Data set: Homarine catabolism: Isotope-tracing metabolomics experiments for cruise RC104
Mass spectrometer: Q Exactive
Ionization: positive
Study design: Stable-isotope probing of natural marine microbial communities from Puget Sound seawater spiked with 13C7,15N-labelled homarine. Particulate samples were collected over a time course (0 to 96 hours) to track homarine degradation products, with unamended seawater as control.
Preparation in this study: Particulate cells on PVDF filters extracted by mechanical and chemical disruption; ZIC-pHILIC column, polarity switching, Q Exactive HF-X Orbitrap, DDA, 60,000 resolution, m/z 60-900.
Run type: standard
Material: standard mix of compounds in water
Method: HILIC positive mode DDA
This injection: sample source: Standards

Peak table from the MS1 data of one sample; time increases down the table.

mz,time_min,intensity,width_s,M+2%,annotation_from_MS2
178.3868,7.74,9.6e4,15,-,
172.1160,7.74,7.3e4,204,-,
136.9941,7.74,5.8e4,15,-,
160.9941,7.74,4.9e4,17,-,
395.1531,7.74,4.7e4,11,-,
204.8775,7.78,5.3e4,18,-,
94.5459,7.80,8.2e4,24,-,
237.0577,7.80,5.9e4,15,-,
179.1306,7.80,5.7e4,12,-,
204.2764,7.80,5.5e4,6,-,
128.9536,7.84,5.3e4,59,-,
85.0766,7.86,1.8e5,94,-,
244.1052,7.86,4.4e4,15,-,
204.1228,7.89,5.8e7,20,1,C9H18NO4+
205.1205,7.89,2.3e5,18,-,
204.8793,7.89,8.0e4,22,-,
145.0494,7.89,6.3e4,20,-,
85.0289,7.91,5.3e5,19,-,
203.3708,7.91,8.9e4,18,-,
84.0579,7.91,5.0e4,40,-,
73.0767,7.93,4.2e4,48,-,
84.0643,7.95,3.1e5,49,-,
291.0697,8.00,5.1e5,29,-,C10H12N4NaO5+
307.0436,8.00,1.4e5,36,-,C10H12KN4O5+
110.0351,8.00,5.6e4,20,-,
327.1408,8.01,7.5e4,25,-,
137.0458,8.04,7.5e6,21,-,
269.0878,8.04,2.6e6,20,-,
266.1232,8.04,1.1e6,18,-,C10H20NO7+
314.1456,8.04,9.9e5,21,-,
138.0428,8.04,1.0e5,22,-,
234.0971,8.06,1.1e5,19,-,
373.1102,8.08,4.3e4,26,-,
82.0143,8.12,5.7e4,33,-,
139.0501,8.21,3.2e7,19,-,Urocanic acid; C6H6N2O2 [M+H]+
121.0398,8.21,1.2e6,19,-,C6H5N2O+
93.0452,8.21,5.3e5,19,-,
95.0608,8.21,2.6e5,29,-,
140.0471,8.21,2.3e5,16,-,
197.0083,8.21,4.2e4,32,-,
138.6274,8.23,5.3e4,7,-,
339.1292,8.23,4.9e4,44,-,
139.4746,8.23,4.8e4,8,-,
275.0908,8.25,4.2e4,120,-,
97.0401,8.28,4.3e4,23,-,
120.9724,8.30,4.5e4,48,-,
94.0656,8.34,4.1e4,37,-,
138.0549,8.39,6.8e6,17,-,
105.0679,8.60,8.9e4,8,-,
336.1650,8.62,5.1e5,19,2,C14H26NO8+
104.0709,8.65,2.6e7,16,-,
308.1337,8.65,1.2e5,15,-,
208.0930,8.65,6.3e4,15,14,
87.0446,8.67,1.2e5,16,-,
85.0289,8.67,7.6e4,18,-,
252.1440,8.67,5.6e4,13,-,
280.1753,8.69,5.6e5,15,-,
206.1022,8.69,1.1e5,18,-,C8H16NO5+
131.0703,8.69,6.6e4,15,-,
166.0461,8.71,3.9e5,55,-,
222.1086,8.71,9.1e4,16,-,
102.0918,8.71,5.0e4,21,-,
118.0864,8.73,2.1e6,16,-,
148.0967,8.73,1.3e6,19,-,Hydroxyisoleucine; C6H13NO3 [M+H]+
85.0766,8.88,1.9e5,50,-,
82.0143,8.88,8.6e4,28,-,
120.6883,8.88,5.6e4,16,-,
121.3769,8.88,5.2e4,15,-,
121.0072,8.88,4.1e4,14,-,
121.0319,8.92,3.8e7,16,5,C4H9O2S+
122.0313,8.92,3.2e5,15,-,
160.2029,8.92,4.2e4,9,-,
122.0352,8.94,1.6e6,16,4,
179.0848,8.94,1.2e5,14,-,
73.5324,8.94,6.5e4,45,-,
121.0403,8.97,1.3e5,18,-,
160.0966,9.01,6.2e7,17,1,
161.0938,9.01,2.1e5,17,-,
182.0330,9.01,1.2e5,12,48,
218.1498,9.03,1.5e5,17,-,
159.5743,9.03,9.4e4,22,-,
160.6211,9.03,8.5e4,11,-,
194.1175,9.03,7.9e4,251,-,
165.0638,9.05,5.3e4,24,-,
84.0579,9.05,4.3e4,22,-,
160.1336,9.07,5.4e4,15,-,
234.1086,9.09,1.0e5,14,-,
131.0832,9.09,4.2e4,6,-,
130.0863,9.11,1.4e7,16,-,
146.0811,9.11,8.6e4,15,-,
84.0813,9.13,1.4e6,16,-,
131.0896,9.13,8.8e5,15,-,
232.1178,9.13,7.0e5,14,-,C10H18NO5+
275.1350,9.13,5.9e4,18,-,
233.0745,9.13,4.6e4,14,-,
257.1528,9.19,7.3e4,72,-,
144.1019,9.21,1.2e5,34,-,
334.1493,9.21,4.4e4,19,-,
165.0638,9.24,4.3e4,8,-,
147.0440,9.26,6.8e4,16,-,
182.0811,9.28,2.0e6,16,1,C9H11NO3 [M+H]+
136.0757,9.28,4.5e5,15,-,C8H10NO+
165.0546,9.28,3.2e5,18,4,
102.1281,9.28,3.1e5,37,-,
123.0438,9.28,1.9e5,12,-,
91.0547,9.28,9.7e4,16,-,
119.0493,9.28,9.4e4,16,-,
95.0496,9.28,6.6e4,18,-,
194.0448,9.30,6.8e4,18,-,
208.0968,9.30,4.6e4,13,-,
286.1034,9.32,6.8e4,15,-,
82.0143,9.39,9.7e4,33,-,
215.1389,9.45,4.8e4,13,-,
116.0708,9.47,1.3e7,16,-,
70.0658,9.47,9.9e5,17,-,
117.0741,9.47,7.5e5,16,-,
211.1052,9.47,9.1e4,13,-,
189.1233,9.50,7.4e6,16,1,
149.0267,9.50,1.6e5,13,-,C5H9O3S+
220.0930,9.50,7.6e4,14,-,
141.1021,9.50,4.6e4,13,-,
126.0914,9.52,1.9e5,16,-,
252.1192,9.52,9.0e4,15,15,
192.0688,9.52,7.2e4,13,-,
188.0351,9.52,5.9e4,13,-,
190.1203,9.52,5.1e4,16,-,
262.1282,9.54,3.2e7,23,1,CAR 4:1;O2; C11H19NO6 [M+H]+
166.0532,9.54,2.5e6,13,4,
122.0966,9.54,6.7e5,305,-,
64.0165,9.54,1.4e5,51,-,
82.0143,9.54,1.3e5,10,-,
263.1252,9.54,1.1e5,23,-,
183.0284,9.54,9.1e4,43,-,
229.0491,9.54,7.7e4,15,-,
261.0349,9.54,5.4e4,9,-,
263.2284,9.54,4.7e4,11,-,
270.0750,9.54,4.4e4,14,-,
111.0394,9.54,4.2e4,39,-,
218.1386,9.56,5.4e4,24,-,
128.0707,9.56,4.7e4,41,-,
266.1595,9.58,1.4e6,11,1,
87.0446,9.58,3.6e5,11,-,
206.1022,9.58,2.1e5,12,-,C8H16NO5+
85.0289,9.58,1.5e5,13,-,
134.0812,9.58,1.0e5,11,-,
105.0549,9.58,8.5e4,11,-,
243.0838,9.58,5.7e4,9,-,
238.1283,9.60,2.0e5,11,-,
165.0639,9.60,7.5e4,49,-,
189.0757,9.60,6.5e4,11,-,
117.0548,9.60,4.7e4,10,-,
237.9872,9.81,4.9e4,31,-,
217.0892,9.83,5.4e4,10,-,
334.1494,9.90,4.2e4,13,-,
97.9917,9.97,2.9e5,105,-,
136.0617,9.97,2.6e5,26,-,
407.0981,9.97,8.3e4,18,17,
385.1286,9.99,2.0e6,18,4,S-adenosylhomocysteine; C14H20N6O5S [M+H]+
290.0483,10.01,5.5e4,13,-,
250.1283,10.03,1.1e6,12,-,
166.0461,10.03,8.0e5,83,-,
222.0971,10.03,6.4e5,12,-,C8H16NO6+
268.0664,10.03,2.8e5,14,16,
119.0340,10.03,2.1e5,12,-,
205.0706,10.03,2.0e5,12,-,C8H13O6+
227.0524,10.03,1.9e5,9,-,
101.0237,10.03,1.6e5,11,-,C4H5O3+
82.0143,10.03,1.5e5,13,-,
87.0446,10.06,4.3e5,16,-,
98.0604,10.08,1.2e6,12,-,
82.5376,10.08,5.3e4,43,-,
225.0719,10.08,4.4e4,12,-,
162.0761,10.10,1.3e7,12,1,
144.0655,10.10,9.1e5,12,-,
236.1491,10.10,7.8e4,14,-,
163.0730,10.10,4.6e4,15,-,
162.1123,10.14,2.3e7,16,1,C7H16NO3+
166.0460,10.16,8.1e5,10,-,
102.0917,10.16,8.6e4,16,-,
163.1094,10.16,7.6e4,15,-,
95.0244,10.18,5.6e4,172,-,
70.0658,10.20,1.6e5,60,-,
156.9906,10.22,5.7e4,391,-,
146.1174,10.24,3.2e7,16,-,C7H16NO2+
64.0165,10.24,1.5e5,53,-,
147.1145,10.24,9.9e4,16,-,
82.0143,10.26,1.9e5,14,-,
102.0342,10.26,1.0e5,141,-,
144.1019,10.28,2.4e6,15,-,C7H14NO2+
100.0247,10.28,8.2e4,56,-,
73.5324,10.28,7.1e4,64,-,
179.0538,10.28,4.2e4,274,-,
240.0575,10.30,8.7e4,16,-,
220.0637,10.33,1.2e5,15,-,
82.5376,10.35,5.3e4,17,-,
120.0657,10.46,8.4e5,16,-,
102.0553,10.46,1.2e5,20,-,
74.0607,10.46,7.8e4,19,-,
167.0677,10.46,7.8e4,83,-,
146.0811,10.46,6.3e4,18,-,
180.0617,10.46,5.0e4,16,-,
114.5586,10.53,2.6e5,163,-,
165.0508,10.53,7.4e4,25,-,
183.0614,10.57,5.4e4,20,13,
84.0449,10.57,4.2e4,24,-,
180.0865,10.59,9.7e5,19,1,
252.1076,10.62,6.8e5,26,1,C9H18NO7+
234.0971,10.64,8.5e4,22,-,
283.0773,10.68,1.2e5,21,15,
73.5324,10.68,6.2e4,28,-,
166.0461,10.70,9.1e5,27,-,
220.0814,10.77,1.3e6,22,1,O-succinyl-homoserine; C8H13NO6 [M+H]+
290.1344,10.77,1.1e6,22,1,
165.0639,10.80,8.0e4,74,-,
312.1038,10.80,7.2e4,22,15,
279.0823,10.98,4.7e4,22,-,
115.5573,11.02,4.3e4,178,-,
194.0774,11.09,5.9e4,20,27,
90.0554,11.12,5.1e5,35,-,
132.0655,11.14,2.8e6,15,-,
86.0606,11.14,3.3e5,22,-,
114.0551,11.16,4.1e4,18,-,
236.0878,11.21,5.4e4,19,-,
179.0735,11.23,3.7e6,16,4,C7H14O3S [M+H]+
82.0143,11.23,2.4e5,41,-,
180.0731,11.23,4.1e4,15,-,
117.0548,11.26,2.5e5,15,-,
210.0722,11.26,5.1e4,26,-,
147.0763,11.28,1.8e6,27,1,Glutamine; C5H10N2O3 [M+H]+
130.0499,11.28,1.2e6,25,-,
84.0449,11.28,2.3e5,24,-,
194.0845,11.28,7.6e4,82,-,
150.1276,11.32,1.3e5,384,-,C10H16N+
171.0763,11.32,5.0e4,25,-,
101.0713,11.32,4.7e4,29,-,
70.0658,11.34,1.6e5,20,-,
258.1099,11.38,5.5e6,15,1,C8H21NO6P+
133.0607,11.38,3.1e5,29,-,
102.0342,11.38,1.7e5,57,-,
104.1073,11.38,1.4e5,15,-,
321.1058,11.38,1.4e5,15,12,
132.0767,11.41,4.6e7,14,-,
133.0800,11.41,2.1e6,15,-,
114.0664,11.41,2.3e5,14,-,
131.6852,11.41,7.6e4,9,-,
132.4701,11.41,6.8e4,12,-,
101.1077,11.41,6.7e4,79,-,
133.0737,11.43,4.9e5,15,-,
201.0273,11.43,5.9e4,29,-,
196.0566,11.43,5.5e4,29,-,
166.0460,11.45,1.2e6,44,-,
82.0143,11.45,3.0e5,9,-,
141.0003,11.45,6.7e4,99,-,
132.4695,11.45,4.7e4,14,-,
140.0041,11.45,4.2e4,54,-,
207.0726,11.47,7.9e4,83,-,
73.5324,11.51,8.2e4,51,-,
437.9965,11.51,4.1e4,99,-,
355.0737,11.53,2.3e5,26,11,
213.0984,11.56,4.5e4,109,-,
178.1589,11.65,4.6e4,336,-,
408.0737,11.69,6.1e4,22,18,
345.0778,11.72,7.1e5,22,5,
308.0908,11.74,1.4e5,20,-,
122.0715,11.74,6.9e4,22,-,
237.9871,11.74,4.6e4,137,-,
106.0502,11.78,2.3e5,24,-,
158.1175,11.81,9.3e4,39,-,C8H16NO2+
84.0118,11.81,5.5e4,76,-,
102.0553,11.85,4.1e4,31,-,
148.0603,11.88,6.9e5,19,-,glutamic acid; C5H9NO4 [M+H]+
207.1049,11.90,2.9e5,19,5,C9H19O3S+
360.1496,11.92,3.4e5,18,-,
365.0926,11.96,6.4e4,20,16,
365.1050,11.96,4.9e4,14,-,
361.1530,11.99,5.0e4,17,-,
76.0399,12.01,9.0e4,20,-,
180.0617,12.04,5.7e4,23,-,
240.0219,12.08,4.5e4,108,-,
168.0436,12.11,2.1e6,16,4,
231.0395,12.11,1.2e5,14,11,
123.0490,12.11,5.9e4,11,25,
114.5585,12.13,2.4e5,62,-,
123.0313,12.13,5.0e4,10,-,
241.0187,12.23,5.4e4,64,-,
176.1029,12.27,9.2e5,17,-,Citrulline; C6H13N3O3 [M+H]+
73.5324,12.27,7.4e4,41,-,
231.9828,12.27,6.2e4,61,-,
239.0987,12.27,4.5e4,14,-,
184.0732,12.29,3.5e6,20,1,C5H15NO4P+
159.0764,12.29,4.9e5,17,-,
182.0315,12.29,2.2e5,107,-,
113.0712,12.29,5.3e4,19,-,
269.0622,12.32,2.0e5,22,9,Homocystine; C8H16N2O4S2 [M+H]+
123.0317,12.32,6.0e4,40,-,
166.0460,12.34,1.2e6,63,-,
265.0796,12.34,1.0e5,15,17,
163.1328,12.41,1.7e5,928,-,
134.0448,12.41,1.6e5,22,-,
75.1004,12.43,6.5e4,248,-,
141.0004,12.45,8.1e4,120,-,
73.5324,12.48,7.6e4,20,-,
304.0267,12.48,4.4e4,21,-,
239.0337,12.50,1.5e5,15,-,
223.0562,12.52,1.2e6,17,14,
241.0309,12.52,3.0e5,21,12,Cystine; C6H12N2O4S2 [M+H]+
182.0297,12.52,2.5e5,15,14,
177.0508,12.52,1.6e5,17,16,
273.1191,12.52,1.6e5,18,-,C10H17N4O5+
224.0570,12.52,1.4e5,17,12,
300.0562,12.52,9.9e4,14,14,
198.0071,12.52,9.2e4,15,-,
200.0401,12.52,8.4e4,15,19,
279.0136,12.52,6.2e4,21,-,
111.0394,12.52,5.7e4,91,-,
384.0259,12.52,4.7e4,12,-,
263.0361,12.54,1.6e5,21,23,
307.0259,12.54,8.0e4,21,-,
246.0722,12.54,4.7e4,15,-,
241.0667,12.54,4.2e4,17,-,
205.0457,12.57,8.9e4,18,17,
327.9996,12.57,4.4e4,19,-,
222.0221,12.59,8.7e4,22,-,
95.0443,12.61,3.8e5,885,-,
194.0845,12.64,6.2e4,123,-,
82.0143,12.66,4.0e5,113,-,
399.1443,12.71,1.6e5,22,-,S-adenosyl-L-methionine; C15H23N6O5S [M]+
95.5459,12.76,4.2e4,257,-,
165.0640,12.83,9.5e4,114,-,
131.0703,12.89,9.4e5,21,-,C6H11O3+
193.0893,12.91,4.4e6,23,4,C8H17O3S+
117.0548,12.91,5.5e4,21,-,
123.0316,12.91,5.2e4,8,-,
310.1494,12.96,6.9e4,10,-,
84.0118,12.96,6.9e4,71,-,
140.0042,12.96,6.4e4,139,-,
338.1806,12.98,1.8e5,12,-,
73.5324,13.05,8.9e4,29,-,
158.1651,13.10,4.3e4,427,-,
307.1020,13.12,5.0e4,11,-,
103.0393,13.12,5.0e4,11,-,
166.0461,13.15,1.2e6,39,-,
352.1599,13.15,5.8e5,15,3,
324.1287,13.15,2.9e5,12,-,
160.0968,13.15,1.8e5,6,-,
132.0768,13.15,1.5e5,6,-,
179.0047,13.15,1.4e5,13,-,
85.0289,13.15,9.1e4,14,-,
127.0727,13.15,8.0e4,85,-,
365.1552,13.15,4.2e4,10,-,
205.0706,13.17,6.9e4,12,-,
199.0059,13.29,6.5e4,65,-,
109.0287,13.35,1.1e5,19,-,
84.0118,13.35,6.9e4,18,-,
165.0640,13.39,9.4e4,27,-,
122.5472,13.56,1.6e5,493,-,
437.9963,13.63,4.9e4,648,-,
291.1296,13.65,2.0e5,15,-,Argininosuccinic acid; C10H18N4O6 [M+H]+
165.0639,13.83,9.1e4,69,-,
73.5324,13.85,8.8e4,50,-,
94.5441,13.92,4.7e4,12,-,
114.5585,13.94,2.4e5,256,-,
127.0727,14.20,6.3e4,186,-,
160.0968,14.20,4.4e4,8,-,
84.0118,14.33,6.6e4,66,-,
95.0495,14.41,4.4e4,23,-,
348.9670,14.43,4.2e4,16,-,
94.5471,14.45,2.8e5,316,-,
244.0235,14.45,1.8e5,21,13,
425.0440,14.45,6.0e4,43,-,C12H19N4O7P2S+
202.9970,14.48,1.2e5,21,14,
260.0010,14.50,4.4e4,17,-,
62.0608,14.57,6.0e5,43,-,
86.0969,14.64,4.6e4,36,-,
95.0495,14.73,5.0e4,16,-,
194.0844,14.73,4.6e4,276,-,
84.0118,14.75,6.8e4,108,-,
73.5324,14.78,8.7e4,56,-,
141.0003,14.87,7.7e4,92,-,
165.0639,14.91,8.1e4,12,-,
122.0732,14.96,1.4e5,10,-,
165.0639,15.17,8.3e4,10,-,
95.0495,15.19,5.0e4,27,-,
195.0249,15.21,4.3e4,35,-,
122.0732,15.26,2.8e5,20,30,
83.0161,15.30,4.6e4,10,-,
165.0639,15.35,9.0e4,22,-,
140.0041,15.46,6.3e4,131,-,
73.5323,15.55,7.7e4,63,-,
95.0495,15.66,5.4e4,35,-,
102.1281,15.80,4.8e4,728,-,
75.0559,15.84,5.4e4,328,-,
95.0495,15.91,5.3e4,6,-,
141.0003,16.16,8.5e4,65,-,
73.5324,16.18,7.0e4,25,-,
83.0161,16.18,4.6e4,7,-,
83.0162,16.32,4.2e4,7,-,
95.0495,16.36,6.7e4,15,-,
60.0645,16.50,1.1e5,432,-,
61.0404,16.50,5.5e4,178,-,
